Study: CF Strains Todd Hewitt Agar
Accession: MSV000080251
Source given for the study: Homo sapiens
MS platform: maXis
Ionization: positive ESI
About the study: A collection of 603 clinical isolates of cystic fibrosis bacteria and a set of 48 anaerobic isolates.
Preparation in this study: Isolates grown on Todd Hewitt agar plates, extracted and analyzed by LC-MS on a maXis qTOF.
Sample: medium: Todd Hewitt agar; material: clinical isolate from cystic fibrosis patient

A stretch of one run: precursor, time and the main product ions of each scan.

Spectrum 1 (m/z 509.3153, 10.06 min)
* 107.083 / 9
* 110.074 / 10
* 126.977 / 8
* 127.040 / 9
* 138.113 / 10
* 139.035 / 8
* 162.996 / 10
* 167.072 / 9
* 175.038 / 9
* 176.062 / 8
* 184.888 / 9
* 196.137 / 10
* 256.262 / 11
* 286.125 / 10
* 295.132 / 8
* 312.321 / 10
* 463.250 / 8
* 465.319 / 8
* 489.480 / 8
* 506.382 / 11
* 507.340 / 8
* 509.314 / 100

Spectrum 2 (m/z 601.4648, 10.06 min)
* 149.062 / 8
* 158.020 / 6
* 171.079 / 6
* 205.107 / 7
* 213.110 / 8
* 215.137 / 6
* 255.144 / 6
* 258.889 / 7
* 261.125 / 8
* 308.211 / 7
* 353.319 / 7
* 373.194 / 7
* 422.260 / 7
* 431.269 / 10
* 546.665 / 7
* 558.572 / 6
* 569.317 / 6
* 576.191 / 7
* 599.149 / 9
* 599.433 / 14
* 599.463 / 10
* 601.465 / 100

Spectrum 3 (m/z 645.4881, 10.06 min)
* 162.051 / 15
* 167.100 / 17
* 216.914 / 12
* 263.157 / 13
* 284.809 / 23
* 310.988 / 14
* 320.194 / 12
* 337.102 / 14
* 341.191 / 13
* 371.224 / 13
* 388.255 / 15
* 457.228 / 12
* 476.969 / 12
* 495.263 / 13
* 501.285 / 12
* 509.315 / 14
* 526.314 / 14
* 529.310 / 12
* 589.114 / 14
* 611.405 / 17
* 641.878 / 16
* 645.490 / 100

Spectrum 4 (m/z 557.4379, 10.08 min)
* 100.074 / 6
* 135.116 / 6
* 142.090 / 6
* 175.038 / 5
* 204.951 / 8
* 231.122 / 6
* 237.142 / 8
* 250.127 / 5
* 261.062 / 6
* 282.324 / 6
* 284.811 / 7
* 311.296 / 7
* 329.246 / 6
* 383.203 / 6
* 457.283 / 9
* 489.436 / 9
* 513.378 / 6
* 514.344 / 6
* 521.341 / 6
* 544.515 / 6
* 555.759 / 7
* 557.436 / 100

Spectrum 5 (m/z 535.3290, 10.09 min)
* 153.066 / 12
* 174.048 / 23
* 189.050 / 13
* 227.048 / 13
* 245.844 / 13
* 251.897 / 12
* 269.151 / 13
* 281.303 / 12
* 282.279 / 58
* 282.309 / 15
* 299.302 / 17
* 372.165 / 13
* 375.219 / 29
* 409.233 / 17
* 489.339 / 16
* 515.448 / 14
* 532.395 / 17
* 532.879 / 12
* 533.328 / 22
* 533.434 / 21
* 533.512 / 22
* 535.326 / 100

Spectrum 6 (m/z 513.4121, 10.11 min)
* 96.091 / 6
* 165.092 / 5
* 184.890 / 7
* 219.174 / 8
* 220.849 / 7
* 233.158 / 6
* 248.241 / 6
* 284.267 / 8
* 304.224 / 5
* 334.909 / 6
* 335.232 / 7
* 345.158 / 9
* 354.812 / 6
* 372.156 / 5
* 407.927 / 5
* 457.283 / 11
* 480.100 / 6
* 507.020 / 6
* 510.320 / 8
* 510.518 / 7
* 511.321 / 11
* 513.411 / 100

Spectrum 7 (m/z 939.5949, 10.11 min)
* 415.180 / 6
* 417.256 / 4
* 471.239 / 5
* 472.242 / 7
* 527.299 / 4
* 529.312 / 4
* 582.240 / 3
* 583.242 / 8
* 619.300 / 4
* 620.308 / 5
* 637.297 / 4
* 638.305 / 4
* 675.352 / 4
* 694.362 / 6
* 695.368 / 4
* 699.468 / 4
* 750.424 / 3
* 751.426 / 3
* 858.527 / 4
* 924.768 / 4
* 937.583 / 7
* 939.596 / 100

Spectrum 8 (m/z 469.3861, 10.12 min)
* 95.086 / 7
* 97.103 / 5
* 128.142 / 6
* 167.152 / 6
* 170.100 / 7
* 202.112 / 6
* 273.266 / 5
* 285.133 / 5
* 305.244 / 6
* 325.309 / 6
* 330.250 / 6
* 357.085 / 5
* 369.356 / 7
* 370.277 / 5
* 413.017 / 8
* 447.340 / 6
* 450.364 / 6
* 453.305 / 6
* 466.259 / 5
* 466.525 / 6
* 467.324 / 7
* 469.385 / 100

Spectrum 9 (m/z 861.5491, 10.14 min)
* 163.112 / 11
* 323.187 / 13
* 415.175 / 100
* 416.178 / 15
* 417.185 / 10
* 471.237 / 94
* 472.236 / 21
* 527.301 / 65
* 528.302 / 34
* 529.301 / 16
* 563.236 / 15
* 581.238 / 29
* 582.257 / 11
* 583.239 / 10
* 583.365 / 13
* 619.291 / 28
* 620.286 / 16
* 638.304 / 13
* 675.354 / 22
* 693.347 / 14
* 731.411 / 21
* 861.551 / 13

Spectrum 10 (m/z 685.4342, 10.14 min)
* 87.045 / 15
* 97.066 / 14
* 131.068 / 12
* 157.129 / 15
* 166.087 / 13
* 177.114 / 12
* 203.074 / 14
* 203.124 / 12
* 225.112 / 13
* 244.173 / 14
* 347.159 / 15
* 355.063 / 13
* 421.202 / 16
* 452.298 / 13
* 496.317 / 14
* 567.871 / 14
* 591.359 / 15
* 665.470 / 12
* 683.363 / 15
* 683.429 / 19
* 683.498 / 18
* 685.438 / 100

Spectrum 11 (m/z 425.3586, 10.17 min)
* 93.069 / 4
* 175.035 / 6
* 176.065 / 6
* 181.078 / 5
* 184.234 / 7
* 184.890 / 5
* 202.168 / 5
* 226.013 / 6
* 257.133 / 5
* 277.117 / 4
* 278.081 / 5
* 295.204 / 4
* 311.286 / 5
* 314.186 / 5
* 324.326 / 5
* 331.255 / 5
* 332.267 / 5
* 335.942 / 5
* 372.338 / 5
* 406.166 / 4
* 423.310 / 5
* 425.357 / 100

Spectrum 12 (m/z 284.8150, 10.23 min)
* 69.893 / 11
* 88.098 / 11
* 108.048 / 12
* 125.882 / 14
* 133.067 / 11
* 146.059 / 25
* 147.070 / 15
* 162.064 / 11
* 174.055 / 25
* 175.063 / 50
* 184.070 / 10
* 186.055 / 100
* 187.058 / 21
* 188.072 / 23
* 189.073 / 16
* 191.879 / 10
* 196.076 / 12
* 200.073 / 13
* 202.088 / 23
* 202.856 / 11
* 264.126 / 11
* 270.189 / 10

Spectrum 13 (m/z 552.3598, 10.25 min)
* 95.089 / 7
* 97.068 / 9
* 111.082 / 7
* 176.068 / 7
* 184.888 / 6
* 191.020 / 6
* 199.094 / 8
* 199.139 / 6
* 207.214 / 7
* 218.072 / 6
* 280.261 / 6
* 283.278 / 7
* 301.204 / 6
* 302.210 / 6
* 346.785 / 6
* 371.231 / 6
* 393.165 / 8
* 445.282 / 6
* 450.212 / 6
* 496.339 / 7
* 550.627 / 100
* 552.359 / 26

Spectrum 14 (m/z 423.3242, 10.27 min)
* 116.051 / 10
* 121.123 / 13
* 138.092 / 11
* 138.134 / 9
* 142.080 / 9
* 150.027 / 8
* 151.024 / 12
* 164.077 / 9
* 184.885 / 9
* 191.047 / 9
* 221.103 / 10
* 226.166 / 12
* 231.023 / 9
* 253.097 / 10
* 309.122 / 9
* 322.675 / 11
* 350.150 / 13
* 370.224 / 8
* 391.253 / 11
* 407.296 / 16
* 421.272 / 10
* 423.326 / 100

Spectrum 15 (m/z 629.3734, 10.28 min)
* 135.116 / 10
* 137.129 / 15
* 175.033 / 11
* 198.158 / 16
* 239.056 / 11
* 250.136 / 13
* 253.151 / 12
* 259.180 / 13
* 284.915 / 11
* 296.223 / 11
* 299.251 / 11
* 347.221 / 12
* 382.853 / 12
* 392.398 / 14
* 442.150 / 12
* 463.284 / 12
* 485.114 / 11
* 500.244 / 14
* 541.425 / 10
* 586.824 / 12
* 627.479 / 12
* 629.368 / 100

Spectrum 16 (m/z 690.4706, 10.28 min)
* 132.992 / 9
* 137.052 / 8
* 168.184 / 9
* 216.925 / 13
* 226.942 / 8
* 231.156 / 9
* 233.173 / 9
* 273.226 / 8
* 337.913 / 8
* 342.824 / 11
* 355.340 / 9
* 418.782 / 10
* 450.959 / 8
* 553.781 / 8
* 559.375 / 18
* 607.385 / 11
* 632.455 / 8
* 687.453 / 21
* 688.361 / 14
* 688.475 / 100
* 688.815 / 8
* 690.477 / 20

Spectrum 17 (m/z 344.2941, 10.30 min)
* 51.913 / 5
* 148.184 / 5
* 162.132 / 5
* 167.198 / 5
* 175.064 / 4
* 175.100 / 5
* 192.239 / 4
* 199.113 / 6
* 202.182 / 6
* 231.154 / 4
* 244.257 / 4
* 245.179 / 8
* 300.241 / 5
* 314.247 / 11
* 315.247 / 4
* 327.096 / 4
* 328.261 / 31
* 328.296 / 4
* 329.265 / 23
* 330.269 / 6
* 342.236 / 5
* 344.294 / 100

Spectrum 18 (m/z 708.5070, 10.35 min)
* 177.109 / 12
* 191.898 / 13
* 200.957 / 15
* 202.061 / 16
* 281.279 / 12
* 284.811 / 14
* 291.190 / 15
* 299.183 / 13
* 367.181 / 12
* 495.265 / 18
* 496.268 / 13
* 505.379 / 13
* 520.955 / 19
* 551.313 / 23
* 552.476 / 14
* 568.487 / 16
* 600.137 / 12
* 607.388 / 29
* 608.394 / 31
* 663.449 / 100
* 664.456 / 25
* 706.511 / 14

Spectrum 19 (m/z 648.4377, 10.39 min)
* 130.161 / 43
* 132.104 / 21
* 133.083 / 12
* 166.090 / 15
* 307.109 / 21
* 308.113 / 18
* 333.238 / 11
* 363.172 / 52
* 364.175 / 19
* 419.232 / 100
* 420.241 / 14
* 430.705 / 12
* 475.295 / 84
* 476.301 / 25
* 529.356 / 11
* 573.604 / 12
* 586.955 / 14
* 629.174 / 12
* 645.363 / 36
* 645.498 / 24
* 646.366 / 44
* 646.428 / 12

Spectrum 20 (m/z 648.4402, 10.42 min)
* 130.161 / 27
* 132.105 / 41
* 158.020 / 21
* 165.089 / 17
* 176.062 / 18
* 202.177 / 19
* 237.115 / 18
* 247.090 / 19
* 248.285 / 19
* 270.869 / 18
* 307.113 / 35
* 363.169 / 95
* 364.174 / 25
* 403.183 / 18
* 417.229 / 18
* 419.233 / 100
* 420.236 / 26
* 475.300 / 58
* 476.302 / 33
* 477.265 / 18
* 646.489 / 20
* 648.432 / 36

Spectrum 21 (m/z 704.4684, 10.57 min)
* 137.115 / 18
* 140.078 / 20
* 157.122 / 28
* 177.117 / 16
* 200.113 / 23
* 206.137 / 21
* 215.164 / 16
* 233.173 / 21
* 293.196 / 16
* 293.703 / 18
* 324.119 / 16
* 407.983 / 17
* 437.185 / 17
* 475.295 / 21
* 541.296 / 20
* 571.401 / 16
* 619.429 / 17
* 663.449 / 18
* 700.499 / 21
* 701.497 / 31
* 702.500 / 17
* 704.469 / 100

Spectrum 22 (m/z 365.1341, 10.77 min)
* 103.041 / 85
* 166.156 / 37
* 183.181 / 100
* 184.891 / 47
* 185.169 / 56
* 190.894 / 61
* 199.136 / 45
* 244.932 / 52
* 282.157 / 37
* 301.081 / 60
* 305.151 / 44
* 327.280 / 49
* 347.266 / 58
* 349.321 / 48
* 363.163 / 47
* 363.280 / 36

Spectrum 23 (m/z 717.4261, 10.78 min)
* 87.048 / 27
* 186.126 / 19
* 255.055 / 19
* 265.076 / 26
* 280.267 / 21
* 403.003 / 23
* 416.300 / 32
* 489.234 / 20
* 497.271 / 41
* 498.277 / 25
* 532.879 / 20
* 575.506 / 20
* 589.477 / 21
* 669.403 / 84
* 670.402 / 54
* 670.472 / 20
* 671.389 / 30
* 702.397 / 100
* 703.401 / 44
* 704.410 / 20
* 706.896 / 19
* 717.424 / 55

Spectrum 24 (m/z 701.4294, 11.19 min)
* 131.962 / 13
* 145.087 / 17
* 162.052 / 12
* 187.075 / 34
* 222.032 / 12
* 242.957 / 12
* 248.159 / 12
* 275.119 / 12
* 291.266 / 13
* 313.186 / 14
* 380.011 / 15
* 438.288 / 12
* 438.933 / 12
* 466.143 / 13
* 495.387 / 12
* 550.381 / 12
* 589.314 / 19
* 645.359 / 25
* 689.139 / 14
* 699.410 / 100
* 699.537 / 20
* 701.428 / 65

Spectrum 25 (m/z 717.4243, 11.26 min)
* 88.921 / 7
* 165.110 / 8
* 176.063 / 13
* 226.026 / 8
* 247.165 / 8
* 335.095 / 7
* 387.289 / 7
* 397.151 / 8
* 408.253 / 7
* 455.203 / 11
* 497.280 / 100
* 497.354 / 8
* 498.281 / 26
* 499.285 / 7
* 525.339 / 8
* 564.981 / 9
* 575.358 / 7
* 575.512 / 15
* 605.296 / 11
* 661.363 / 10
* 661.426 / 8
* 717.424 / 23

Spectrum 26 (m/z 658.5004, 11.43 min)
* 86.096 / 13
* 87.045 / 11
* 175.035 / 12
* 176.071 / 10
* 184.986 / 11
* 216.914 / 12
* 217.093 / 11
* 223.142 / 13
* 225.082 / 13
* 285.285 / 13
* 311.160 / 12
* 365.135 / 10
* 374.305 / 12
* 377.087 / 12
* 450.044 / 11
* 544.419 / 12
* 545.361 / 11
* 547.405 / 12
* 618.361 / 10
* 656.483 / 17
* 656.904 / 11
* 658.500 / 100

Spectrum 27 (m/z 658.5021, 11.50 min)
* 113.128 / 10
* 132.985 / 17
* 175.031 / 11
* 189.994 / 11
* 192.102 / 10
* 207.097 / 12
* 216.923 / 23
* 226.956 / 12
* 285.809 / 13
* 357.278 / 11
* 434.257 / 19
* 464.810 / 12
* 490.991 / 12
* 495.265 / 13
* 546.377 / 11
* 546.495 / 10
* 621.426 / 10
* 631.492 / 11
* 655.510 / 16
* 656.484 / 12
* 656.520 / 16
* 658.497 / 100

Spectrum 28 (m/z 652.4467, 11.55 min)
* 181.080 / 12
* 194.201 / 16
* 216.918 / 13
* 269.992 / 15
* 307.098 / 13
* 335.058 / 14
* 363.166 / 12
* 377.272 / 12
* 382.149 / 15
* 383.142 / 13
* 439.196 / 30
* 440.212 / 12
* 495.261 / 100
* 496.262 / 32
* 513.504 / 15
* 551.326 / 67
* 552.323 / 20
* 607.388 / 51
* 608.396 / 15
* 636.665 / 12
* 648.426 / 15
* 650.545 / 13

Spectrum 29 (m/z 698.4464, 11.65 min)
* 89.059 / 55
* 158.964 / 54
* 200.125 / 51
* 203.136 / 43
* 226.950 / 84
* 229.138 / 55
* 294.938 / 44
* 311.087 / 42
* 423.311 / 44
* 437.872 / 44
* 529.330 / 49
* 542.991 / 52
* 569.399 / 44
* 573.366 / 56
* 623.325 / 49
* 623.379 / 73
* 625.605 / 48
* 670.409 / 52
* 679.436 / 100
* 695.416 / 48
* 695.490 / 43
* 695.568 / 54

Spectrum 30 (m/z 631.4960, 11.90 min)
* 90.976 / 18
* 107.965 / 16
* 133.081 / 17
* 158.966 / 19
* 159.004 / 17
* 162.045 / 15
* 200.865 / 15
* 226.952 / 47
* 385.242 / 15
* 418.241 / 34
* 474.312 / 68
* 474.395 / 17
* 475.314 / 31
* 475.448 / 15
* 476.322 / 16
* 530.374 / 100
* 531.376 / 45
* 586.439 / 55
* 587.436 / 50
* 610.526 / 15
* 628.776 / 18
* 629.429 / 15
